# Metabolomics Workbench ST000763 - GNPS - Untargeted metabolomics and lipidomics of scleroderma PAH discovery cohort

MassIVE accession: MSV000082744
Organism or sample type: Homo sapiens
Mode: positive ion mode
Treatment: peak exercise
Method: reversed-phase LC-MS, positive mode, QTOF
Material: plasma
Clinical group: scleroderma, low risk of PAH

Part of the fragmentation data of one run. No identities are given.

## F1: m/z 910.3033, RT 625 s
601.503|0.03, 602.518|0.03, 603.532|0.04, 604.517|0.04, 605.543|0.02, 605.836|0.13, 606.534|0.03, 606.849|0.17, 607.860|0.13, 608.859|0.15, 609.868|0.14, 610.867|0.09, 611.879|0.07, 612.871|0.02, 613.910|0.02, 626.545|0.02, 627.529|0.03, 628.511|0.02, 817.500|0.02, 831.512|0.03, 903.808|0.02, 910.297|1.00

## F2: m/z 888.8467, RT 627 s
263.236|0.05, 265.252|0.04, 339.288|0.04, 563.502|0.04, 575.502|0.20, 577.517|0.06, 587.502|0.09, 589.515|1.00, 591.530|0.74, 601.515|0.77, 603.531|0.62, 615.533|0.24, 617.549|0.05, 629.547|0.04, 853.761|0.05, 871.771|0.31, 885.957|0.04

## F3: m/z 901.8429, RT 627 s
289.252|0.09, 313.273|0.06, 339.288|0.11, 340.292|0.07, 551.501|0.06, 552.505|0.09, 577.518|0.61, 578.521|0.93, 599.501|0.22, 600.505|0.42, 601.517|0.59, 602.520|1.00, 603.533|0.40, 604.536|0.75, 605.549|0.20, 606.551|0.41, 627.533|0.26, 628.536|0.56, 866.764|0.15, 883.861|0.06, 884.775|0.67, 898.918|0.05

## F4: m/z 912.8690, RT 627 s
262.252|0.05, 264.265|0.13, 269.227|0.05, 287.235|0.11, 565.521|0.18, 589.521|0.14, 591.534|1.00, 593.549|0.06, 599.501|0.15, 601.520|0.07, 611.506|0.11, 613.518|0.31, 614.620|0.13, 615.533|0.25, 625.516|0.23, 627.535|0.15, 630.616|0.36, 632.633|0.43, 639.531|0.07, 830.729|0.19, 894.859|0.72, 895.772|0.36

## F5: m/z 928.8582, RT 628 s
315.268|0.06, 577.516|0.16, 578.521|0.37, 579.524|0.32, 599.501|0.07, 601.511|0.06, 602.522|0.07, 603.530|0.21, 604.536|0.38, 605.540|0.39, 626.521|0.14, 627.528|0.33, 628.537|0.57, 629.541|0.70, 630.553|0.18, 631.558|0.26, 633.571|0.06, 653.547|0.07, 654.552|0.30, 655.555|0.40, 893.787|0.12, 911.794|1.00

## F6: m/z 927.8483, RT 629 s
271.242|0.04, 289.251|0.07, 315.267|0.05, 316.269|0.04, 339.288|0.12, 340.291|0.06, 577.516|0.25, 578.521|0.36, 603.533|0.55, 604.536|1.00, 605.546|0.12, 606.552|0.23, 625.512|0.11, 626.519|0.19, 627.532|0.41, 628.536|0.87, 629.544|0.06, 630.553|0.13, 653.550|0.17, 654.552|0.40, 892.779|0.08, 910.790|0.78

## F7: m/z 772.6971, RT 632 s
55.056|0.01, 83.087|0.02, 100.112|0.29, 184.073|0.05, 343.190|0.03, 343.203|0.02, 344.200|0.02, 772.694|1.00

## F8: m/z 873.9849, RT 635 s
252.267|0.07, 263.236|0.06, 369.347|0.09, 573.491|0.14, 574.487|0.34, 574.586|0.39, 575.499|0.61, 576.503|1.00, 577.512|0.12, 578.526|0.22, 591.535|0.20, 599.497|0.31, 600.505|0.66, 601.508|0.18, 602.514|0.22, 602.532|0.12, 603.535|0.24, 758.566|0.28, 786.574|0.05, 786.604|0.13, 856.756|0.48, 856.817|0.14

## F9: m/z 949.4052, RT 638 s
102.129|0.02, 612.886|0.17, 613.888|0.09, 643.932|0.04, 644.940|0.33, 645.946|0.19, 646.950|0.03, 907.770|0.07, 949.400|1.00

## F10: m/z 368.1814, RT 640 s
84.081|0.57, 88.111|0.82, 88.124|0.12, 102.124|1.00, 116.137|0.81, 238.157|0.19, 267.148|0.20, 280.104|0.63, 309.149|0.88

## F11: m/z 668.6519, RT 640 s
369.352|0.41, 370.356|1.00, 371.359|0.75

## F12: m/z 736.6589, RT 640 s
88.077|0.25, 88.113|0.12, 100.114|0.01, 116.143|0.03, 179.000|0.04, 184.072|0.01, 334.170|0.01, 369.348|0.08, 370.359|0.02, 431.278|0.05, 431.309|0.01, 671.346|0.01, 683.554|0.06, 701.566|0.10, 719.579|0.03, 736.661|1.00

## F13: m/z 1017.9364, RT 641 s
102.127|0.02, 243.214|0.01, 287.276|0.01, 369.352|0.38, 579.542|0.02, 635.656|0.01, 647.580|0.01, 649.593|0.01, 737.699|0.01, 744.657|0.01, 859.751|0.01, 859.779|0.01, 883.775|0.01, 918.911|0.05, 934.794|0.02, 957.730|0.05, 959.805|0.05, 959.854|0.02, 1000.846|0.02, 1017.933|1.00

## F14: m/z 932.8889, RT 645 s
576.504|0.05, 577.507|0.05, 603.533|0.21, 604.536|0.56, 605.540|0.58, 606.552|0.04, 607.555|0.04, 630.551|0.07, 631.563|0.33, 632.568|0.86, 633.571|1.00, 634.584|0.06, 635.587|0.07, 658.583|0.04, 659.585|0.06, 915.825|0.16

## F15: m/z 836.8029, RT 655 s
184.072|0.13, 535.495|0.03, 537.524|0.71, 551.502|0.06, 563.536|1.00, 565.553|0.12, 577.518|0.16, 591.568|0.05, 653.594|0.04, 776.589|0.04, 777.591|0.07, 819.776|0.14, 836.797|0.80

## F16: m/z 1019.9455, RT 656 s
369.349|0.22, 937.814|0.81, 1019.942|1.00

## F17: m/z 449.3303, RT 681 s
59.063|1.00, 84.083|0.03, 88.112|0.05, 350.342|0.24, 366.186|0.05, 366.238|0.07, 389.003|0.07, 407.247|0.06, 414.357|0.03

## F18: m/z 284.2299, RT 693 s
84.083|0.06, 88.113|1.00, 100.113|0.07, 114.962|0.07, 127.085|0.08, 179.995|0.05, 181.128|0.05, 183.112|0.06, 197.129|0.08, 199.179|0.13, 199.965|0.06, 201.159|0.07, 224.023|0.05, 224.135|0.05, 225.125|0.10, 239.148|0.12, 242.147|0.10, 249.185|0.05, 266.151|0.05, 267.137|0.09, 267.181|0.05, 284.231|0.89

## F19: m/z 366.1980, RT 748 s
88.113|0.54, 201.045|0.10, 223.107|0.05, 279.093|1.00, 282.180|0.03, 324.193|0.03, 366.201|0.40

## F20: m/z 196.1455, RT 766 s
69.963|0.14, 71.942|0.11, 112.051|0.22, 113.951|1.00, 137.108|0.06, 154.062|0.05, 154.098|0.26, 154.977|1.00, 161.096|0.03, 179.090|0.05, 196.144|0.68

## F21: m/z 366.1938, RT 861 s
88.113|0.48, 201.046|0.09, 223.108|0.05, 279.093|1.00, 282.180|0.04, 324.193|0.03, 366.199|0.38

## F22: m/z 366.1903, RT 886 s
88.113|0.50, 201.046|0.11, 223.105|0.05, 279.093|1.00, 282.182|0.03

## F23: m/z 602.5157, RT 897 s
88.076|0.07, 88.113|0.34, 100.113|0.01, 365.137|0.01, 525.219|0.02, 537.263|0.02, 542.216|0.02, 542.851|0.02, 555.271|0.01, 567.446|0.02, 585.386|0.02, 585.427|0.01, 602.509|1.00

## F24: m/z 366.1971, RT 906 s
88.113|0.54, 201.046|0.11, 223.108|0.05, 279.094|1.00, 282.180|0.04, 331.253|0.03, 366.202|0.40

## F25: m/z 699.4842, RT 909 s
579.534|0.19, 601.514|0.24, 639.155|0.01, 699.491|1.00

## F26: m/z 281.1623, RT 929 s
84.082|0.23, 85.041|0.11, 88.113|0.08, 98.976|0.16, 100.973|0.13, 127.086|0.30, 150.026|0.10, 151.028|0.13, 159.030|0.09, 160.988|0.37, 161.031|0.14, 180.075|0.11, 196.143|0.08, 197.103|0.19, 198.121|0.17, 221.048|0.21, 221.093|0.07, 222.124|0.09, 239.109|0.08, 239.148|0.45, 239.190|0.08, 281.163|1.00

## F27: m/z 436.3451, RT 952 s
88.113|0.09, 100.114|0.03, 102.129|0.02, 149.024|0.45, 167.033|0.07, 261.149|0.02, 263.055|0.02, 271.976|0.03, 279.158|0.06, 293.164|0.02, 348.031|0.02, 349.194|0.01, 353.180|0.04, 353.210|0.07, 391.285|0.47, 419.316|0.08, 436.342|1.00

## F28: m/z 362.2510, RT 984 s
88.113|0.15, 100.112|0.15, 164.080|0.05, 165.080|0.06, 201.147|0.05, 240.981|0.05, 241.965|0.05, 241.988|0.18, 263.148|0.10, 279.140|0.09, 279.182|0.17, 302.011|0.09, 321.114|0.08, 327.218|0.07, 327.255|0.31, 327.292|0.11, 327.951|0.06, 345.165|0.08, 345.188|0.13, 345.247|0.05, 345.298|0.07, 362.250|1.00

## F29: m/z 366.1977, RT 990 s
88.113|0.52, 201.045|0.10, 223.108|0.04, 279.093|1.00, 282.183|0.04, 324.191|0.04, 366.201|0.39

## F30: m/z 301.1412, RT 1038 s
88.113|0.07, 127.087|0.04, 180.978|1.00, 188.998|0.04, 214.155|0.22, 222.907|0.05, 240.920|0.05, 240.990|0.04, 241.035|0.18, 284.179|0.05, 284.295|0.04, 301.141|0.50

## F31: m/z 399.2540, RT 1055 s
59.062|0.04, 88.113|0.16, 100.111|0.04, 102.128|0.05, 173.096|0.07, 180.978|0.05, 199.074|0.07, 256.964|0.36, 299.161|0.14, 312.187|0.08, 320.949|0.04, 338.892|0.06, 338.968|0.99, 339.012|0.03, 339.042|0.03, 339.158|0.05, 339.210|0.03, 362.908|0.04, 380.915|0.06, 381.314|0.26, 382.365|0.04, 399.253|1.00

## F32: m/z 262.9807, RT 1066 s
82.999|0.12, 86.098|0.02, 98.976|0.01, 101.009|0.17, 101.950|0.05, 104.993|0.41, 105.029|0.02, 132.138|0.18, 142.975|0.03, 143.018|0.12, 143.055|0.28, 162.006|0.04, 179.059|0.01, 180.979|0.06, 203.033|0.03, 203.076|0.13, 203.112|0.21, 220.971|0.01, 221.097|0.01, 262.981|1.00

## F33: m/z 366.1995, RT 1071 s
88.113|0.26, 181.062|0.04, 201.045|0.09, 223.107|0.09, 265.123|0.05, 279.093|1.00, 282.187|0.05, 283.176|0.04, 296.917|0.05, 314.929|0.03, 324.183|0.03, 331.952|0.08, 348.976|0.06, 366.201|0.45

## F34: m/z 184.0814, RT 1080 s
59.064|0.17, 74.098|0.03, 83.000|1.00, 84.082|0.34, 85.038|0.08, 85.099|0.07, 99.092|0.04, 100.054|0.05, 101.009|0.65, 101.108|0.36, 124.026|0.66, 125.001|0.04, 125.032|0.06, 125.070|0.08, 125.102|0.08, 142.056|0.13, 142.073|0.06, 142.934|0.17, 143.019|0.03, 143.056|0.38, 184.080|0.22

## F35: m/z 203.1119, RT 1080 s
74.093|0.05, 83.000|1.00, 83.997|0.05, 101.009|0.82, 101.951|0.07, 102.011|0.13, 102.092|0.11, 102.966|0.07, 110.999|0.06, 119.016|0.06, 125.029|0.14, 128.955|0.04, 143.016|0.33, 143.055|0.82, 162.005|0.17, 162.033|0.07, 203.110|0.18

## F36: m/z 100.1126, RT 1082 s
53.042|0.04, 55.058|1.00, 83.088|0.74, 100.114|0.56

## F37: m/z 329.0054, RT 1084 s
59.064|0.05, 80.975|0.07, 88.077|0.03, 88.113|0.03, 98.986|0.89, 100.112|0.07, 157.095|0.03, 162.986|0.03, 174.992|0.37, 176.989|0.32, 225.107|0.03, 228.120|0.04, 251.002|0.25, 252.196|0.03, 252.998|0.48, 268.994|0.04, 329.006|1.00

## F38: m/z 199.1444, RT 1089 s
54.990|0.08, 57.939|0.08, 74.098|0.09, 84.080|0.05, 87.058|0.04, 96.997|0.04, 97.992|0.11, 98.976|1.00, 113.984|0.04, 115.048|0.08, 116.948|0.08, 129.100|0.08, 138.966|0.09, 140.002|0.19, 140.039|0.05, 157.096|0.26, 157.133|0.05, 157.975|0.39, 158.011|0.54, 180.979|0.06, 181.013|0.05, 199.143|0.95

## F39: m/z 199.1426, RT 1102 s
54.989|0.09, 57.937|0.07, 71.953|0.04, 74.098|0.06, 84.082|0.05, 97.992|0.11, 98.976|1.00, 100.111|0.05, 113.985|0.04, 115.051|0.04, 116.946|0.09, 129.101|0.04, 138.967|0.10, 139.007|0.04, 140.002|0.19, 140.040|0.06, 157.094|0.18, 157.975|0.33, 158.013|0.60, 180.977|0.14, 181.026|0.09, 199.145|0.67

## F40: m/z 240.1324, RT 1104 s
84.083|0.03, 85.041|0.28, 98.976|0.05, 127.086|0.52, 138.967|0.02, 139.050|0.02, 139.082|0.02, 149.024|0.03, 155.118|0.04, 156.075|0.03, 158.013|0.03, 170.085|0.03, 180.977|0.10, 181.096|0.02, 181.135|0.02, 195.120|0.04, 197.093|0.02, 198.088|0.07, 198.122|0.07, 198.160|0.02, 223.119|0.04, 240.135|1.00

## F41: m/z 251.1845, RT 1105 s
59.053|0.08, 98.986|0.08, 101.117|0.08, 121.028|0.07, 126.063|0.04, 130.888|0.04, 131.959|0.05, 139.080|0.05, 149.023|1.00, 152.058|0.04, 167.053|0.09, 167.143|0.04, 168.116|0.05, 175.128|0.05, 177.053|0.22, 205.084|0.08, 205.123|0.04, 209.074|0.04, 209.107|0.05, 209.137|0.06, 232.926|0.06, 251.188|0.59
